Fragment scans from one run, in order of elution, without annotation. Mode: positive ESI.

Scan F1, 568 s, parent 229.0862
83.0864; I=20
84.0799; I=22
91.9694; I=16
98.1004; I=18
155.0810; I=17
158.0835; I=16
186.9570; I=24
186.9841; I=18
201.0605; I=14
204.9616; I=19
207.0705; I=18
210.2149; I=22
213.0627; I=17
229.0849; I=100

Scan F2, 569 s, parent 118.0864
94.0352; I=6
94.9429; I=5
106.9368; I=6
118.0888; I=100

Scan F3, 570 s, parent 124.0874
122.9741; I=7
123.0949; I=14
123.9302; I=5
124.0362; I=4
124.0875; I=100

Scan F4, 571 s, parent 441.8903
179.1295; I=6
195.8403; I=7
229.0569; I=6
279.0781; I=6
301.1834; I=7
301.2546; I=100
301.7585; I=56
302.2456; I=9
304.2540; I=10
319.2686; I=7
338.2140; I=6
367.1824; I=6
400.2139; I=9
441.8907; I=95

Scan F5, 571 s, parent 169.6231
100.0726; I=78
111.0790; I=72
114.0929; I=62
125.0000; I=97
142.1207; I=81
148.0183; I=100
153.1241; I=47
158.9922; I=81

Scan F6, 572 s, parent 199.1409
100.0775; I=33
117.9346; I=39
126.9547; I=43
128.1058; I=33
158.9618; I=100
163.1430; I=43
164.1456; I=46
179.1255; I=43
181.1319; I=41
181.1662; I=46
187.1206; I=56
190.1346; I=50
192.0653; I=56
194.0134; I=37

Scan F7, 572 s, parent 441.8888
170.1261; I=6
173.8320; I=5
178.8125; I=6
179.1281; I=9
185.9289; I=6
188.1329; I=20
213.0505; I=5
298.7317; I=5
301.2540; I=100
301.7584; I=42
302.2574; I=24
304.2574; I=7
391.7068; I=6
441.8910; I=47

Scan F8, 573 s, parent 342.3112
97.1056; I=4
125.0933; I=5
163.1504; I=4
169.8275; I=5
174.0423; I=6
178.7885; I=6
179.1344; I=17
197.1361; I=4
247.2450; I=7
265.2515; I=9
282.2819; I=49
301.2518; I=100
301.7556; I=22
302.2566; I=17

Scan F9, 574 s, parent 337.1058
133.0032; I=5
174.9911; I=4
184.0264; I=5
185.8986; I=4
188.0277; I=5
195.0463; I=4
198.0463; I=3
212.8731; I=4
215.0223; I=3
292.9750; I=3
312.2833; I=5
334.8978; I=4
335.1570; I=4
337.1048; I=100

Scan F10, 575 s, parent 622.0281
269.9309; I=12
290.9376; I=5
299.9192; I=6
311.2853; I=5
331.9545; I=8
337.1013; I=21
337.1747; I=11
338.1063; I=13
338.1688; I=7
339.1031; I=5
339.1559; I=6
393.9711; I=8
540.0037; I=14
622.0300; I=100

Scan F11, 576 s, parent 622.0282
243.9372; I=16
247.9368; I=10
267.9459; I=9
320.2344; I=9
337.1042; I=38
338.1086; I=19
359.9525; I=11
393.9748; I=13
413.9786; I=11
455.9874; I=11
476.0041; I=11
477.9909; I=18
519.9962; I=10
622.0280; I=100

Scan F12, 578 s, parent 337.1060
81.0699; I=10
189.0018; I=5
211.0110; I=5
232.0133; I=7
272.8574; I=5
273.0214; I=5
303.0507; I=8
305.8156; I=5
308.8993; I=11
313.8697; I=5
315.8373; I=7
326.9033; I=3
335.2230; I=5
337.1080; I=100

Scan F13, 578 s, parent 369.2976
174.9914; I=13
185.1340; I=6
218.9388; I=8
233.1068; I=7
248.0452; I=14
264.8461; I=8
295.1863; I=7
315.8853; I=8
321.2350; I=6
322.8633; I=6
327.8466; I=9
336.1716; I=6
339.8095; I=12
369.2982; I=100

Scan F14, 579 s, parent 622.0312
248.9798; I=8
269.0779; I=7
289.9399; I=6
329.9598; I=7
337.1054; I=7
393.9714; I=9
413.9924; I=7
418.4067; I=7
477.9759; I=9
501.7238; I=6
539.9355; I=7
540.0019; I=13
574.6664; I=7
622.0289; I=100

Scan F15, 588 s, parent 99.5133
87.0038; I=14
88.0043; I=6
88.0249; I=25
89.0020; I=8
90.0099; I=6
91.0439; I=7
96.0119; I=32
97.0105; I=100
97.0286; I=13
98.0067; I=45

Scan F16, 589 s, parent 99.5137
80.0205; I=11
87.0061; I=51
90.9472; I=14
96.0066; I=11
97.0105; I=100
98.0116; I=46

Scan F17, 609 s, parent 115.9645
92.9478; I=16
115.9634; I=100

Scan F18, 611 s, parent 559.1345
91.0570; I=4
225.0600; I=13
227.0399; I=5
287.0065; I=6
299.0749; I=5
301.0611; I=11
355.0710; I=6
356.0767; I=8
357.0663; I=14
358.0693; I=4
372.1010; I=7
373.1001; I=19
374.0926; I=5
559.1328; I=100

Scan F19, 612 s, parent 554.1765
207.0302; I=12
223.0648; I=74
225.0437; I=29
226.0497; I=14
266.9995; I=10
281.0497; I=15
285.0117; I=31
297.0847; I=19
299.0625; I=44
355.0728; I=49
356.0733; I=20
371.1014; I=100
372.1057; I=37
373.1013; I=30

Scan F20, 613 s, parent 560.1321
224.0683; I=8
226.0634; I=7
242.8515; I=8
266.0169; I=9
302.0583; I=7
353.2104; I=9
358.0686; I=15
359.0569; I=9
373.0900; I=15
374.0938; I=14
434.4723; I=7
474.7214; I=8
520.0303; I=8
560.1274; I=100

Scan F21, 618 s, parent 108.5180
78.0004; I=3
79.0023; I=4
86.0078; I=4
86.9880; I=3
87.0061; I=18
94.9546; I=2
95.0116; I=3
96.0097; I=19
97.0124; I=9
98.0144; I=100
99.9991; I=4
106.0147; I=2

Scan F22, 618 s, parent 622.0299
115.9640; I=5
165.0894; I=4
233.1696; I=7
288.9345; I=11
299.2513; I=5
320.2364; I=5
337.0976; I=10
338.2042; I=5
393.9836; I=7
455.8232; I=4
476.0005; I=9
477.9992; I=6
558.0170; I=6
622.0326; I=100

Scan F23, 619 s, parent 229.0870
95.0852; I=9
116.9706; I=7
117.0628; I=7
142.9887; I=9
145.9308; I=9
175.0383; I=18
176.0417; I=12
181.9756; I=17
186.9594; I=7
186.9791; I=10
190.1067; I=7
201.0901; I=7
201.9479; I=13
229.0907; I=100

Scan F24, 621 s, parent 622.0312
246.9225; I=8
274.9398; I=7
371.9656; I=7
393.9718; I=8
433.9812; I=6
445.7682; I=7
455.9906; I=5
466.9953; I=7
475.9892; I=6
494.0039; I=7
502.8799; I=6
542.0231; I=8
558.0046; I=7
622.0289; I=100

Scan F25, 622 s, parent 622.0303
166.0917; I=8
192.7738; I=8
205.9233; I=7
269.9365; I=8
281.8954; I=7
287.9451; I=6
310.3097; I=14
328.9449; I=7
393.9726; I=10
450.7753; I=8
455.9934; I=8
540.0082; I=15
603.5084; I=7
622.0261; I=100

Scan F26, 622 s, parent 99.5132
87.0036; I=12
97.0105; I=100
97.5128; I=16
99.5130; I=30

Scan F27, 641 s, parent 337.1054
145.1045; I=6
156.8848; I=6
192.9224; I=8
194.8854; I=14
212.0924; I=8
235.8944; I=6
255.1820; I=5
268.8807; I=6
298.3491; I=8
311.8732; I=6
333.8445; I=11
334.8179; I=9
337.1077; I=100

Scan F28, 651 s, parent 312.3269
111.1103; I=5
115.9629; I=6
139.1481; I=8
164.0050; I=5
177.9820; I=8
179.9789; I=6
199.0951; I=8
209.1927; I=6
250.8800; I=5
259.8474; I=6
270.2819; I=7
291.8425; I=5
310.3125; I=16
312.3293; I=100

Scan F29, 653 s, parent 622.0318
140.0546; I=6
191.9629; I=6
218.8193; I=6
225.9292; I=9
247.9272; I=6
252.9341; I=6
265.9493; I=6
274.9319; I=10
284.8365; I=6
311.9503; I=8
497.6525; I=7
540.0020; I=13
585.5426; I=6
622.0276; I=100

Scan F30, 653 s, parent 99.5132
88.0047; I=49
89.1164; I=9
96.0126; I=20
97.0114; I=100
98.0096; I=49

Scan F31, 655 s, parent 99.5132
83.0873; I=17
88.0053; I=53
89.0054; I=20
97.0097; I=100

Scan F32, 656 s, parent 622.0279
105.0338; I=6
208.9554; I=6
215.1405; I=8
227.9675; I=6
247.9361; I=5
263.9498; I=8
267.9417; I=10
311.9392; I=8
328.9709; I=7
393.9741; I=12
477.9822; I=13
494.0330; I=10
499.6610; I=6
622.0289; I=100

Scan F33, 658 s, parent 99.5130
79.9989; I=16
83.9960; I=17
88.0056; I=37
89.0019; I=12
96.9771; I=14
97.0104; I=100
98.0048; I=17

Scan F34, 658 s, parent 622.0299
101.0956; I=4
289.9414; I=5
349.9610; I=8
374.2766; I=5
390.6978; I=4
413.9289; I=4
413.9692; I=4
455.9866; I=4
477.9946; I=6
537.6467; I=5
539.9543; I=5
540.0066; I=13
541.0067; I=7
622.0330; I=100

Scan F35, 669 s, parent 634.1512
157.0580; I=5
223.0610; I=9
224.0624; I=6
225.0621; I=12
284.0579; I=5
299.0598; I=8
356.0737; I=6
357.0660; I=7
358.0670; I=6
371.1001; I=7
373.0966; I=15
374.1127; I=12
375.1083; I=7
634.1500; I=100

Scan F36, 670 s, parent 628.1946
149.0422; I=23
167.0616; I=17
223.0666; I=64
281.0500; I=21
285.0075; I=27
299.0622; I=52
300.0623; I=30
355.0694; I=50
358.0642; I=18
371.1051; I=100
372.1057; I=21
373.1052; I=28
430.0765; I=16
445.1222; I=42

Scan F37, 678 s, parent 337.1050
99.1169; I=22
107.0847; I=24
111.1196; I=48
114.0948; I=32
123.0960; I=21
123.1149; I=49
141.1676; I=24
170.1574; I=26
212.2043; I=23
246.9170; I=34
308.8954; I=37
319.2703; I=27
321.3202; I=39
337.1097; I=100

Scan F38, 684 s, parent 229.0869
86.0971; I=12
105.0331; I=9
119.9739; I=14
127.9624; I=14
142.9932; I=11
163.9529; I=9
163.9689; I=9
167.1099; I=9
175.0402; I=23
176.0461; I=29
186.9796; I=38
204.9698; I=11
211.0984; I=9
229.0852; I=100

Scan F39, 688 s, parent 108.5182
78.9991; I=6
93.0086; I=7
96.0119; I=8
97.0112; I=12
97.9940; I=10
98.0141; I=100
100.0148; I=6
106.0170; I=8

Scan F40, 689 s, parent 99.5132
88.9949; I=31
91.5054; I=29
97.0093; I=84
98.0054; I=77
99.5117; I=100

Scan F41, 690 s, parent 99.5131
88.0034; I=53
89.0031; I=14
97.0102; I=100

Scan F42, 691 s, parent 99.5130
74.9394; I=16
76.9340; I=18
88.0056; I=94
89.0025; I=34
91.0110; I=16
97.0095; I=100
97.9892; I=22
98.0062; I=22

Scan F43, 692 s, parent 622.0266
152.9812; I=7
160.9807; I=6
169.0069; I=8
191.1111; I=8
243.9468; I=7
267.9391; I=7
274.8783; I=11
274.9280; I=6
290.9274; I=7
540.0039; I=13
561.2895; I=12
618.3092; I=7
619.3742; I=7
622.0294; I=100

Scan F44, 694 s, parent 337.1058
95.0879; I=7
107.0789; I=5
114.0921; I=5
128.1025; I=9
156.1442; I=6
186.8759; I=6
195.1733; I=6
212.2024; I=10
253.9635; I=6
266.1140; I=6
290.8356; I=5
297.1312; I=5
304.6721; I=6
337.1046; I=100

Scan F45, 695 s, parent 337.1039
81.0716; I=9
90.9787; I=6
103.0763; I=6
121.1009; I=7
170.1539; I=13
190.8940; I=8
214.8688; I=6
230.8687; I=6
272.8906; I=10
289.9023; I=10
317.9034; I=6
321.3206; I=11
335.1586; I=9
337.1056; I=100

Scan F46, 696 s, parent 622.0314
164.9593; I=4
190.9022; I=5
227.9243; I=9
245.8469; I=5
245.9309; I=5
247.9273; I=5
285.9763; I=4
399.7258; I=5
505.2466; I=4
540.0090; I=12
540.9713; I=6
541.0282; I=6
618.3500; I=5
622.0289; I=100

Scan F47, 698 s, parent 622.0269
190.9036; I=8
199.0679; I=6
216.9898; I=5
228.9151; I=9
266.9237; I=9
289.9416; I=8
311.9419; I=9
331.9540; I=6
386.7472; I=7
393.9746; I=7
528.6522; I=5
540.0068; I=14
619.3441; I=5
622.0298; I=100

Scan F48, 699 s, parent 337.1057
97.1027; I=12
105.0717; I=6
119.0591; I=9
149.1352; I=6
214.0211; I=5
228.0803; I=4
262.1135; I=5
280.1210; I=5
295.0484; I=6
315.8648; I=5
321.2990; I=7
335.1857; I=6
335.2430; I=5
337.1060; I=100

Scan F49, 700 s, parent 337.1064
97.1025; I=8
135.1232; I=5
209.0880; I=5
230.8825; I=6
234.0625; I=5
254.1882; I=8
254.8748; I=8
279.2620; I=5
293.9162; I=4
303.3000; I=5
308.8648; I=5
308.9023; I=11
311.8704; I=6
337.1068; I=100

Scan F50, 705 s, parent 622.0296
184.8714; I=4
184.8861; I=4
186.9701; I=4
248.9236; I=8
262.9171; I=5
280.8803; I=6
331.9534; I=7
344.7642; I=4
394.9410; I=4
493.9991; I=4
540.0017; I=13
558.0142; I=11
558.3834; I=4
622.0302; I=100

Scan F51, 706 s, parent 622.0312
191.9682; I=6
248.9236; I=4
267.9411; I=5
311.9664; I=5
349.9674; I=9
352.8898; I=5
361.7676; I=6
385.7332; I=6
405.6986; I=5
446.2151; I=5
476.9955; I=5
540.0032; I=11
558.0311; I=5
622.0303; I=100

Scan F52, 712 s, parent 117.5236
75.9466; I=100
94.9436; I=85
95.9450; I=59
98.9514; I=78

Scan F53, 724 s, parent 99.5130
78.9988; I=19
87.0087; I=22
88.0086; I=33
91.0075; I=31
97.0108; I=100
97.0697; I=17
98.0067; I=23

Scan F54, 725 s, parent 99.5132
88.0051; I=100
89.0029; I=34
92.9489; I=28
97.0074; I=81
98.0087; I=88

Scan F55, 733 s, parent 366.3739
82.9383; I=13
97.1009; I=9
121.0993; I=11
208.9215; I=10
219.2096; I=13
226.2010; I=11
227.2196; I=8
228.0773; I=13
232.8792; I=10
319.1104; I=8
333.3424; I=11
349.2539; I=9
349.3444; I=13
366.3794; I=100

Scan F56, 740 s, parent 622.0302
97.0969; I=7
183.9551; I=8
185.9395; I=6
206.9729; I=6
279.2024; I=9
284.7950; I=7
284.8143; I=7
310.9968; I=8
477.9947; I=6
522.9914; I=8
540.0070; I=9
558.0077; I=7
619.3892; I=6
622.0322; I=100

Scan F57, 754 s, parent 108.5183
88.0044; I=100
96.9698; I=76
96.9924; I=100
98.0128; I=67
107.0129; I=36

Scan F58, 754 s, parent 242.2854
80.9375; I=6
85.1010; I=9
178.9594; I=6
201.9763; I=5
226.8735; I=5
226.9071; I=5
233.8728; I=6
242.2869; I=100

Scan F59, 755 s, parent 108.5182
97.0103; I=97
98.0141; I=100
105.9924; I=47
106.0151; I=97

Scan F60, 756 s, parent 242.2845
100.0763; I=10
108.0556; I=5
135.9908; I=7
161.9621; I=6
162.9145; I=7
167.1082; I=10
196.9728; I=7
201.9831; I=12
210.8843; I=6
219.0377; I=9
220.8687; I=7
226.9073; I=13
228.8997; I=9
242.2875; I=100

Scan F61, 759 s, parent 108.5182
82.0657; I=100

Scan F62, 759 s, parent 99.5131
82.0678; I=8
88.0085; I=21
89.0001; I=5
97.0107; I=100
98.0048; I=31

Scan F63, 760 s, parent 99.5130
88.0036; I=14
90.5096; I=8
97.0102; I=100
98.0064; I=9
99.5137; I=37

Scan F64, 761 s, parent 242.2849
80.9529; I=10
90.9721; I=8
115.9620; I=14
116.9735; I=10
124.0882; I=9
132.9669; I=8
182.8993; I=9
186.0995; I=11
201.1315; I=9
208.8909; I=10
217.8783; I=10
217.9923; I=13
228.8948; I=8
242.2869; I=100

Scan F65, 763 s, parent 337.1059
165.0905; I=3
169.0525; I=5
212.1359; I=7
235.1162; I=5
240.2748; I=6
257.9913; I=4
261.2548; I=6
288.8944; I=8
292.0515; I=4
303.1970; I=4
304.9502; I=3
320.2895; I=4
335.2998; I=6
337.1036; I=100

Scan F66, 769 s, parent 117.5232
94.9415; I=100

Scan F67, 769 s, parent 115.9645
74.9376; I=11
115.9649; I=100

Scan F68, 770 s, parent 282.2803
142.1231; I=15
158.0854; I=10
161.1363; I=8
208.0253; I=11
233.8997; I=16
241.2778; I=8
250.9175; I=10
252.8948; I=8
259.8988; I=11
261.8900; I=16
276.1044; I=10
277.9296; I=14
279.9028; I=27
282.2822; I=100

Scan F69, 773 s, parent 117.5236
93.9463; I=65
94.9435; I=100

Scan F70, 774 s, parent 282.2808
95.0801; I=13
121.0026; I=12
125.0946; I=14
215.8985; I=15
228.8920; I=16
230.8829; I=15
240.2457; I=13
240.2818; I=31
242.2947; I=13
246.9042; I=12
251.9069; I=17
258.9034; I=18
279.9059; I=13
282.2821; I=100

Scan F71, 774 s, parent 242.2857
116.9756; I=8
124.0894; I=14
126.0650; I=12
126.9719; I=8
133.9664; I=12
147.0834; I=8
168.8945; I=8
170.0918; I=9
189.0545; I=7
194.1234; I=11
197.9721; I=9
226.0682; I=8
238.8786; I=7
242.2863; I=100

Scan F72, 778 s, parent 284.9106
80.9477; I=5
216.9238; I=10
233.9002; I=6
243.8840; I=23
251.9090; I=4
261.8959; I=100
262.8948; I=19
263.8922; I=22
264.8920; I=4
279.9059; I=72
280.9093; I=14
281.9015; I=11
283.1555; I=6
283.2832; I=36

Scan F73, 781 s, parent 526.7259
80.9499; I=13
119.9574; I=7
133.0857; I=7
175.0141; I=9
190.9026; I=100
210.9193; I=13
242.8403; I=7
271.1323; I=9
286.8936; I=9
342.7787; I=9
358.8183; I=14
394.9592; I=9
489.7388; I=9
524.6159; I=8

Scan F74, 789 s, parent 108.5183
107.9662; I=16
108.0568; I=53
108.0814; I=100
108.5660; I=40

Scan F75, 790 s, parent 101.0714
98.0077; I=12
101.0713; I=100

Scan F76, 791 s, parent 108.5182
80.9391; I=64
93.0555; I=100
106.0132; I=94

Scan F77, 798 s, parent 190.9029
107.9712; I=6
123.9737; I=5
132.0833; I=6
135.0862; I=7
146.9097; I=8
146.9920; I=5
148.0919; I=9
149.0761; I=8
149.9340; I=11
166.9443; I=7
166.9646; I=6
167.9427; I=6
167.9630; I=12
190.9050; I=100

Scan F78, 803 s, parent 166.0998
80.9491; I=9
83.0599; I=4
84.0666; I=5
107.0504; I=5
109.0769; I=6
113.0628; I=9
121.9743; I=7
123.0992; I=9
123.1237; I=8
124.0869; I=43
125.0855; I=19
148.0874; I=10
166.0987; I=100

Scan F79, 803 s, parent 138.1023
80.9450; I=5
98.0702; I=7
98.0990; I=6
112.0741; I=7
116.9735; I=16
119.0667; I=4
138.1059; I=100

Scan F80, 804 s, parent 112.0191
78.9989; I=12
80.0040; I=12
88.0052; I=53
89.0020; I=34
97.0093; I=100
98.0071; I=46
98.0481; I=9
99.0061; I=20
100.0137; I=17
106.0157; I=69
107.0146; I=72
108.0127; I=7
109.0220; I=21
110.0199; I=7

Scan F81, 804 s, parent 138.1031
95.0599; I=10
97.0624; I=9
98.1003; I=6
109.0776; I=6
110.0953; I=7
116.9696; I=10
121.0395; I=6
122.0733; I=9
124.0090; I=6
138.1041; I=100

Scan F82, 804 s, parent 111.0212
79.0005; I=6
88.0050; I=32
97.0095; I=100
97.0687; I=5
98.0080; I=33
99.0287; I=11
100.0099; I=9
101.0121; I=9
106.0166; I=53
109.0188; I=49
111.0191; I=3

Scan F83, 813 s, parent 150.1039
80.9497; I=12
82.9223; I=12
82.9462; I=25
102.9247; I=6
110.0175; I=12
110.0579; I=8
120.0260; I=11
132.0558; I=6
132.0909; I=19
133.0762; I=21
134.0704; I=10
142.0691; I=9
150.1001; I=100

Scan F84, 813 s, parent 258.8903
90.9767; I=100
135.0977; I=12
169.1468; I=10
177.1140; I=13
190.9669; I=9
200.1568; I=9
210.8892; I=15
213.1126; I=17
218.0932; I=13
229.8925; I=13
241.1839; I=12
243.1189; I=14
257.1102; I=14
257.1563; I=20

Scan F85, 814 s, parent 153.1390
109.9324; I=4
111.0192; I=4
111.0552; I=5
124.0856; I=6
125.0836; I=5
133.9298; I=5
135.0548; I=6
136.0874; I=4
143.0277; I=5
153.1402; I=100

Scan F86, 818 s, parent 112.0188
79.0016; I=5
88.0048; I=17
89.0024; I=11
97.0106; I=100
98.0077; I=42
99.0080; I=3
100.0132; I=38
101.0117; I=15
106.0153; I=74
107.0135; I=45
108.0117; I=4
109.0197; I=63
110.0180; I=49
112.0188; I=5

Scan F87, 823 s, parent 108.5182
97.0125; I=96
98.0091; I=100

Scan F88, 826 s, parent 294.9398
86.1032; I=11
90.9769; I=100
97.1064; I=11
113.1311; I=17
148.1179; I=23
158.9339; I=13
158.9632; I=78
224.9203; I=14
226.9489; I=89
236.1164; I=11
247.2053; I=19
254.2915; I=19
254.9859; I=19
275.1617; I=11

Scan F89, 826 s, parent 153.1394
94.0636; I=5
110.0762; I=9
123.0829; I=4
136.0778; I=6
153.1404; I=100

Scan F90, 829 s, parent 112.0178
78.9999; I=12
88.0057; I=37
97.0099; I=95
98.0078; I=70
98.9999; I=14
100.0145; I=75
101.0110; I=11
106.0130; I=48
106.1423; I=8
107.0128; I=42
109.0182; I=100
110.0346; I=6
112.0205; I=17

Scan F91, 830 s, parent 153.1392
95.0639; I=7
110.0608; I=6
110.0731; I=9
112.0774; I=5
125.0731; I=6
136.0701; I=6
153.1402; I=100

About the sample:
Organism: Citrus sinensis
MS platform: maXis 4G
Preparation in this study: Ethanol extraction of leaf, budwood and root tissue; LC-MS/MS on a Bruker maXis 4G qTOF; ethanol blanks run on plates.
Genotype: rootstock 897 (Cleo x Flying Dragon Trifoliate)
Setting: orchard grove
Disease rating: 4
Extract: ethanol
Strain: Ruby Red scion
Health: Sick
Material: Budwood
Dataset: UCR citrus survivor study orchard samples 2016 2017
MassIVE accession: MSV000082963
